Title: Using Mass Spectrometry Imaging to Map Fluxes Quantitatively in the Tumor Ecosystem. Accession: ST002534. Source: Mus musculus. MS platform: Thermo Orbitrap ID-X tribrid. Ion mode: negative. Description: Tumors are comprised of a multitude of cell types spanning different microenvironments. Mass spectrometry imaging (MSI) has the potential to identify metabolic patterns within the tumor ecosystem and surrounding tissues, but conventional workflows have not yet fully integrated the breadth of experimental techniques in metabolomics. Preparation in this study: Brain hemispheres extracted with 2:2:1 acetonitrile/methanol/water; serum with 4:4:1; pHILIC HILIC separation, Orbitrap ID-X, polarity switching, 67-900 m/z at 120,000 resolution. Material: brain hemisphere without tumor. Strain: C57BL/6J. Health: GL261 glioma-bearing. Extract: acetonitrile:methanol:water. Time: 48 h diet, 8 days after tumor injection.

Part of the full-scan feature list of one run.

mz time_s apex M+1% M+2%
200.174 46 6.6e5 - -
221.155 46 4.9e5 - -
213.186 46 3.3e5 16 -
157.122 46 3.0e5 - -
790.539 46 2.3e5 50 21
762.507 46 1.6e5 - -
746.512 46 1.4e5 - -
766.539 46 1.3e5 56 -
295.228 46 1.0e5 - -
220.147 46 9.2e4 - -
772.528 46 8.7e4 68 -
764.522 46 4.7e4 - -
225.186 46 4.5e4 - -
197.155 46 4.0e4 - -
722.511 46 4.0e4 - -
185.155 48 1.7e5 - -
172.142 48 1.4e5 - -
842.554 48 1.0e5 61 28
285.222 48 8.7e4 - -
169.123 48 8.0e4 - -
870.586 48 7.4e4 48 -
213.150 48 5.8e4 - -
171.102 48 4.8e4 - -
750.542 48 4.4e4 49 -
245.176 48 4.3e4 - -
221.082 48 4.0e4 - -
820.570 50 3.4e5 46 13
155.108 50 8.6e4 - -
866.554 50 8.0e4 62 -
568.268 50 7.9e4 42 -
794.553 50 7.6e4 44 -
173.118 50 7.2e4 - -
143.106 50 6.5e4 - -
215.165 50 5.3e4 - -
804.575 50 4.4e4 50 -
848.599 50 3.6e4 - -
199.134 50 3.3e4 - -
159.128 50 3.2e4 - -
103.040 51 4.5e5 - -
144.111 51 9.9e4 - -
205.160 51 9.9e4 11 -
619.288 51 9.6e4 26 -
159.103 51 9.3e4 - -
89.024 51 5.9e4 - -
599.320 51 5.6e4 - -
459.203 51 5.6e4 28 -
185.118 51 5.3e4 - -
233.155 51 5.1e4 - -
177.092 51 3.5e4 - -
413.197 51 3.2e4 - -
201.113 51 3.2e4 - -
129.092 53 2.5e5 7 -
145.087 53 1.4e5 8 40
417.192 53 1.3e5 21 -
242.176 53 6.3e4 - -
175.097 53 4.8e4 - -
343.155 53 3.5e4 19 -
157.087 55 7.6e4 11 -
183.103 55 5.0e4 - -
112.986 56 2.6e5 - -
91.022 56 2.0e5 3 -
189.113 56 6.3e4 - -
243.045 56 4.5e4 - -
191.128 56 3.2e4 - -
185.082 56 3.1e4 - -
187.098 58 1.0e6 3 -
76.970 58 2.1e5 - -
482.254 58 1.3e5 50 -
524.278 58 1.0e5 29 -
582.341 58 9.2e4 26 -
500.278 58 5.9e4 25 -
173.082 58 5.3e4 - -
480.310 58 4.7e4 25 -
468.239 58 4.6e4 52 -
584.356 58 4.5e4 23 -
137.024 58 4.4e4 - -
478.294 58 3.9e4 27 -
375.181 60 9.4e5 19 2
94.981 60 4.7e5 - -
301.145 60 3.2e5 16 -
556.325 60 2.1e5 26 5
227.108 60 1.2e5 14 -
421.187 60 8.0e4 25 -
103.039 60 4.6e4 - -
452.278 60 3.2e4 30 -
91.022 65 2.2e5 - -
89.024 65 1.6e5 - -
104.043 65 5.7e4 - -
239.056 65 4.8e4 - -
128.035 68 3.7e4 4 -
94.981 76 4.3e5 - -
116.928 76 4.2e4 - -
157.051 76 3.4e4 8 -
91.022 78 5.0e4 - -
75.009 80 6.3e5 3 1
76.970 83 1.5e5 - -
75.009 87 5.5e5 - -
76.970 87 1.5e5 - -
91.022 87 1.1e5 2 4
94.981 89 4.5e5 0 3
115.004 91 1.2e5 3 1
121.041 93 3.3e4 - -
116.928 95 1.7e5 - -
112.986 97 5.9e4 3 -
820.574 97 4.8e4 47 14
99.926 99 4.4e4 - -
89.024 100 1.5e6 - -
112.052 104 3.2e4 4 -
83.025 104 3.2e4 12 -
116.928 106 2.9e5 - -
112.986 106 7.9e4 - -
99.926 106 5.6e4 - -
556.325 106 5.1e4 23 -
83.025 108 1.5e5 3 -
89.024 110 3.1e6 4 1
87.009 110 1.8e5 2 2
103.040 110 1.6e5 - -
239.056 110 6.7e4 - -
482.255 112 2.7e5 49 -
85.030 112 6.9e4 - -
468.239 112 6.1e4 53 -
99.009 112 4.7e4 - -
236.005 112 4.1e4 - -
205.035 112 4.0e4 - -
94.981 113 4.4e5 - -
76.970 113 1.7e5 - -
126.904 113 5.1e4 - -
218.104 117 2.6e5 7 -
103.040 117 1.3e5 - -
166.018 117 9.3e4 3 3
126.905 119 2.3e5 - -
187.042 121 4.5e5 7 1
186.046 126 1.5e5 3 20
89.022 126 3.8e4 - -
187.039 128 8.0e4 - -
111.020 128 4.2e4 - -
89.024 130 8.1e6 0 1
90.028 130 3.1e5 1 1
90.027 130 6.0e4 5 3
111.020 132 7.0e4 - -
181.051 132 5.6e4 12 -
90.028 133 2.3e5 1 1
89.024 135 6.1e6 0 2
94.981 135 4.0e5 - -
103.040 135 1.6e5 4 -
134.047 139 1.3e5 4 -
221.013 139 7.1e4 - -
152.001 141 1.2e5 - -
95.980 143 3.2e4 - -
94.981 145 5.9e5 - -
166.054 145 4.0e4 - -
152.002 147 6.6e5 3 5
94.980 147 7.5e4 - -
134.047 148 8.9e5 5 -
76.970 150 2.6e5 - -
76.969 150 4.3e4 - -
94.980 152 1.0e5 - -
89.025 154 7.8e5 - -
135.044 154 5.9e4 - -
89.025 157 6.1e5 - -
91.022 157 1.4e5 3 3
134.047 159 4.7e6 6 -
533.187 159 4.0e5 10 2
103.040 159 2.8e5 4 1
266.090 159 2.2e5 8 -
107.036 159 1.5e5 3 -
312.095 159 9.0e4 12 1
135.044 159 8.3e4 5 -
129.019 159 6.5e4 5 -
92.025 159 5.1e4 3 -
191.020 159 5.1e4 - -
534.189 159 4.7e4 18 4
116.929 159 4.6e4 - -
326.111 159 4.1e4 11 -
76.970 163 2.6e5 - -
134.047 164 3.1e6 - -
94.981 164 6.5e5 - -
128.035 164 1.1e5 - -
191.020 164 5.7e4 5 -
79.957 166 8.2e4 - -
124.990 168 5.2e4 14 48
124.990 170 8.7e4 8 29
112.052 170 3.9e4 5 -
124.991 172 6.0e5 - -
79.957 172 1.3e5 - -
76.969 172 4.3e4 - -
94.981 174 6.5e5 - -
128.035 174 1.7e5 4 -
91.022 174 1.4e5 - -
75.009 176 5.5e4 - -
89.024 177 3.4e5 - -
91.040 179 5.8e4 3 -
76.970 181 2.0e5 - -
129.019 181 6.0e4 5 -
75.009 183 2.6e5 2 -
166.054 183 4.9e4 - -
76.970 187 1.9e5 - -
75.009 189 4.6e5 1 -
75.008 189 1.1e5 5 -
135.030 189 8.3e4 9 2
